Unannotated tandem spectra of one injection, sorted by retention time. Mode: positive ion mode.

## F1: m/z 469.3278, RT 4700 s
329.254; 40
395.399; 13
409.326; 65
410.403; 30
411.273; 28
430.423; 26
451.416; 83
452.406; 100
459.748; 13
460.534; 65

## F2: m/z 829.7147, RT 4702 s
183.956; 100
573.580; 6
647.601; 2
688.716; 4
742.051; 5
769.942; 5
771.671; 12
793.148; 4
811.742; 28
812.568; 8

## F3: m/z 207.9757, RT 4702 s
125.997; 1
139.908; 1
148.113; 1
166.086; 2
190.123; 2
190.159; 2
207.976; 100

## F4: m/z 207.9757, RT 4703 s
99.017; 6
101.017; 12
114.076; 17
149.100; 10
152.111; 14
153.097; 9
162.182; 7
165.114; 64
166.099; 83
190.154; 100

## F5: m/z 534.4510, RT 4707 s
446.499; 10
448.843; 14
474.342; 28
475.502; 31
476.263; 28
477.246; 10
498.509; 14
516.508; 100
517.446; 63
525.479; 10

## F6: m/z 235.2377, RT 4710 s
114.952; 5
118.122; 100
132.963; 5
156.999; 8
179.107; 35
193.020; 25

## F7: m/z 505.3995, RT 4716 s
311.340; 8
345.354; 7
403.189; 10
417.422; 10
445.403; 15
446.347; 10
447.380; 25
469.553; 9
487.466; 100
488.483; 36

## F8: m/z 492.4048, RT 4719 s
407.388; 13
432.446; 20
433.432; 8
434.384; 16
447.448; 100
474.567; 85
475.571; 31
476.373; 10
483.401; 9
484.505; 12

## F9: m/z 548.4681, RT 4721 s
305.140; 25
418.314; 16
474.670; 22
475.579; 100
488.413; 28
489.260; 43
490.356; 33
530.510; 66
531.460; 81
540.325; 51

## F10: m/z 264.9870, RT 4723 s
133.141; 2
181.023; 2
207.003; 4
221.993; 10
222.977; 100
223.978; 70
224.979; 31
247.972; 4
264.987; 70

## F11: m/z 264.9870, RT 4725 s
132.054; 95
133.039; 88
134.098; 16
177.043; 11
181.063; 19
207.138; 18
219.126; 15
223.198; 12
247.164; 100
248.093; 12

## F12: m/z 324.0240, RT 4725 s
222.977; 19
264.003; 46
264.987; 100

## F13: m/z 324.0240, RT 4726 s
179.113; 12
180.114; 17
227.283; 10
235.282; 10
264.126; 100
265.026; 66
266.157; 29
288.314; 9
296.261; 9
307.351; 17

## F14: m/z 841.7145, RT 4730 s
183.995; 100
652.680; 2
753.821; 3
756.154; 3
756.815; 12
781.824; 9
782.828; 19
783.706; 8
823.854; 38
824.854; 4

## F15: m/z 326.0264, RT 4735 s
123.054; 4
264.992; 6
265.997; 100
267.031; 40
268.136; 9
269.178; 7
284.125; 9
290.269; 4
308.272; 32
309.303; 9

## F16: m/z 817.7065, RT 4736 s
184.046; 100
185.007; 22
186.077; 7
757.780; 3
758.729; 5
799.927; 25
800.887; 3

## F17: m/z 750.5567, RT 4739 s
184.041; 100
184.954; 32
361.305; 25
364.360; 58
390.324; 53
392.287; 27
609.734; 34
626.702; 96
732.565; 96
733.837; 29

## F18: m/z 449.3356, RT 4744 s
141.142; 38
142.076; 52
289.207; 26
290.267; 48
291.192; 38
309.268; 21
389.348; 23
391.254; 32
413.398; 15
431.434; 100

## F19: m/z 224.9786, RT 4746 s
80.975; 4
163.194; 4
165.143; 16
167.148; 4
179.045; 100
182.881; 20
184.120; 18
197.168; 10
207.114; 57
208.154; 5

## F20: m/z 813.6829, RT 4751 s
184.004; 100
728.771; 3
754.729; 9
755.873; 4
756.744; 3
795.852; 27
797.365; 2

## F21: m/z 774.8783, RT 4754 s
125.000; 3
184.073; 51
774.877; 100

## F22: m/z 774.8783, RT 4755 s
183.992; 100
390.345; 11
633.759; 15
716.218; 8
731.683; 8
732.579; 8
756.638; 14
757.776; 8

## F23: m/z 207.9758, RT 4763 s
101.932; 1
148.076; 1
150.127; 1
166.087; 2
171.112; 1
180.902; 1
188.067; 1
190.122; 1
190.158; 3
207.976; 100

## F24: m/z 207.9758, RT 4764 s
100.085; 18
109.150; 25
136.042; 18
139.138; 28
160.017; 22
166.182; 20
167.813; 14
180.215; 37
190.162; 100
191.209; 23

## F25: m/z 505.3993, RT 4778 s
443.412; 17
445.338; 60
446.267; 21
447.346; 45
469.000; 12
486.414; 15
487.490; 100
488.394; 35
496.448; 33
497.310; 32

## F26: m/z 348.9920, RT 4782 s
195.078; 10
231.129; 11
265.188; 10
289.255; 26
291.191; 9
305.289; 10
306.162; 11
307.131; 17
331.384; 100
340.357; 9

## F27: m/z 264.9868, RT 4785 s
207.003; 4
221.993; 10
222.977; 100
223.978; 67
224.979; 29
247.972; 3
264.987; 70

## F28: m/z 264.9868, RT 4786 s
123.149; 14
132.071; 100
133.109; 100
134.153; 23
181.075; 26
205.160; 27
206.896; 32
219.110; 19
246.194; 15
247.183; 93

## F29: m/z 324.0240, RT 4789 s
178.080; 10
180.120; 13
264.014; 91
265.005; 100
266.120; 34
282.130; 16
283.226; 11
305.361; 32
306.317; 67
307.334; 46

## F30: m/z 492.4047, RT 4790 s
270.295; 10
407.373; 9
432.389; 35
433.253; 14
434.320; 16
447.329; 100
474.480; 72
475.391; 26
483.683; 32
484.420; 9

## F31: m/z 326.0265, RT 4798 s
223.122; 5
238.223; 5
265.218; 11
266.036; 100
267.002; 68
268.114; 8
283.272; 6
307.296; 16
308.307; 54
309.255; 13

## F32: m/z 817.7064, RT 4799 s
183.977; 100
185.044; 22
186.049; 9
581.819; 2
757.850; 3
758.699; 4
799.763; 35
800.807; 4

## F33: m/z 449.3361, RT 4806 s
141.047; 55
142.115; 34
289.221; 37
290.194; 25
291.272; 46
308.275; 21
309.233; 25
389.279; 40
391.184; 20
431.442; 100

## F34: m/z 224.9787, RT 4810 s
123.118; 9
165.113; 12
169.113; 7
179.022; 100
183.166; 20
183.939; 22
189.086; 9
197.102; 13
207.099; 95
208.115; 14

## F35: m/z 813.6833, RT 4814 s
184.018; 100
184.896; 3
689.794; 2
753.926; 6
754.709; 8
755.703; 5
768.151; 2
795.816; 25
796.749; 3

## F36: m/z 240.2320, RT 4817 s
100.100; 14
180.096; 54
181.118; 84
182.006; 100
196.166; 11
198.245; 8
199.177; 8
200.083; 12
222.186; 67
223.245; 26

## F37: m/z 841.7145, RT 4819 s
184.030; 100
717.811; 8
756.757; 18
778.316; 4
781.838; 16
782.870; 27
783.914; 12
794.918; 4
823.884; 48
824.598; 7

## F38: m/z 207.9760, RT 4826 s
116.890; 1
136.075; 1
148.075; 1
148.113; 2
153.086; 1
162.128; 1
166.087; 2
190.122; 2
190.160; 3
207.976; 100

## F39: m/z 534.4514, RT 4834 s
245.114; 12
439.436; 12
460.244; 12
474.336; 47
475.165; 26
476.406; 36
498.652; 18
516.491; 100
517.447; 79
525.940; 28

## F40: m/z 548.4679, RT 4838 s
305.172; 27
419.406; 29
474.943; 23
487.731; 20
488.506; 21
489.359; 61
490.532; 20
530.414; 53
531.393; 100
540.276; 43

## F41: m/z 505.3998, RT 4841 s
420.219; 11
431.284; 8
445.105; 27
446.192; 18
447.452; 23
459.522; 11
463.221; 9
487.515; 100
488.375; 29
497.043; 10

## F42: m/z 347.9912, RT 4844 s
95.085; 78
112.076; 100
114.986; 52
121.103; 62
152.140; 62
198.079; 62
230.104; 49
271.272; 56
273.036; 57
307.705; 51

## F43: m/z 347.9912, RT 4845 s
163.168; 48
210.247; 24
289.209; 100
290.231; 34
291.184; 82
303.181; 28
305.267; 41
306.173; 47
307.231; 56
322.359; 30

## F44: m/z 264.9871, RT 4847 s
181.024; 2
207.003; 4
221.993; 9
222.977; 100
223.978; 69
224.979; 27
247.971; 3
264.987; 73

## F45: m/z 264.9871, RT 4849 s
132.033; 100
133.112; 82
151.156; 9
181.069; 18
205.146; 17
207.090; 18
209.147; 8
219.190; 7
247.253; 79
248.125; 17

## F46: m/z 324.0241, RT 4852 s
179.094; 12
179.975; 11
208.200; 8
209.255; 8
249.242; 13
263.975; 100
265.048; 95
266.133; 34
278.333; 8
307.251; 44

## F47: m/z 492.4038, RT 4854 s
181.094; 8
325.360; 12
407.280; 9
432.431; 19
433.356; 17
434.362; 15
446.826; 20
447.432; 100
474.522; 48
475.524; 19

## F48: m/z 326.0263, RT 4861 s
182.082; 3
183.165; 3
184.152; 3
250.179; 3
265.997; 100
267.172; 33
268.181; 4
307.365; 10
308.345; 24
309.332; 18

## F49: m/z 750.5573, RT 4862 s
184.043; 50
186.005; 14
364.322; 38
387.403; 23
390.337; 54
609.787; 10
626.695; 100
690.512; 10
691.301; 13
732.376; 17

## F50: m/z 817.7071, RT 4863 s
184.008; 100
185.027; 29
186.114; 6
693.834; 3
757.763; 2
758.860; 4
799.817; 30

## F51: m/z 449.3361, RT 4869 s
141.038; 65
142.050; 46
289.175; 18
290.227; 62
291.186; 32
308.243; 17
309.189; 26
389.115; 42
391.344; 30
431.364; 100

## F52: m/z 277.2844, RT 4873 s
132.114; 27
146.109; 100
203.184; 7
219.115; 8
231.096; 4
235.249; 4
241.215; 4
249.293; 3
259.202; 19
260.197; 5

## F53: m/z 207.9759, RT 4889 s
98.096; 1
101.884; 1
119.106; 1
125.071; 1
136.113; 1
166.087; 2
168.964; 1
172.011; 1
190.159; 2
207.976; 100

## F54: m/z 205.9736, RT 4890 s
105.101; 2
112.145; 1
125.099; 2
170.929; 2
188.042; 2
205.974; 100

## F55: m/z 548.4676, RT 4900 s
306.266; 14
462.979; 13
474.352; 15
475.467; 100
489.424; 36
490.398; 19
513.543; 15
530.492; 86
531.526; 87
540.182; 73

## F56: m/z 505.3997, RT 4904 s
334.954; 10
375.272; 10
417.400; 11
445.160; 30
446.289; 16
447.161; 32
448.307; 16
487.559; 100
488.445; 28
496.706; 12

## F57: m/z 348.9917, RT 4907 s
109.102; 56
112.075; 100
129.921; 45
153.921; 48
167.219; 46
207.958; 45
218.004; 70
288.983; 98
297.724; 49
323.955; 52

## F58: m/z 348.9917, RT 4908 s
177.124; 16
289.172; 26
291.127; 23
292.311; 14
303.141; 13
306.362; 22
307.143; 23
313.285; 24
331.303; 100
340.347; 20

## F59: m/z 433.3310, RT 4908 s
98.984; 100
116.939; 4
149.023; 37
150.876; 4
179.028; 6
208.953; 25
210.950; 30
212.106; 4
236.961; 4
242.261; 4

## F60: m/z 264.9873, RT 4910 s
133.141; 2
207.003; 4
221.993; 10
222.977; 100
223.978; 67
224.979; 29
247.972; 3
264.987; 73

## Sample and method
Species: Homo sapiens
Acquired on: LTQ Orbitrap Velos
Sample: time: 48 h; method: lipidomics LC-MS/MS, positive mode, HSS T3, LTQ Orbitrap Velos; material: primary lung fibroblasts; treatment: icMERS-CoV infection
Dataset: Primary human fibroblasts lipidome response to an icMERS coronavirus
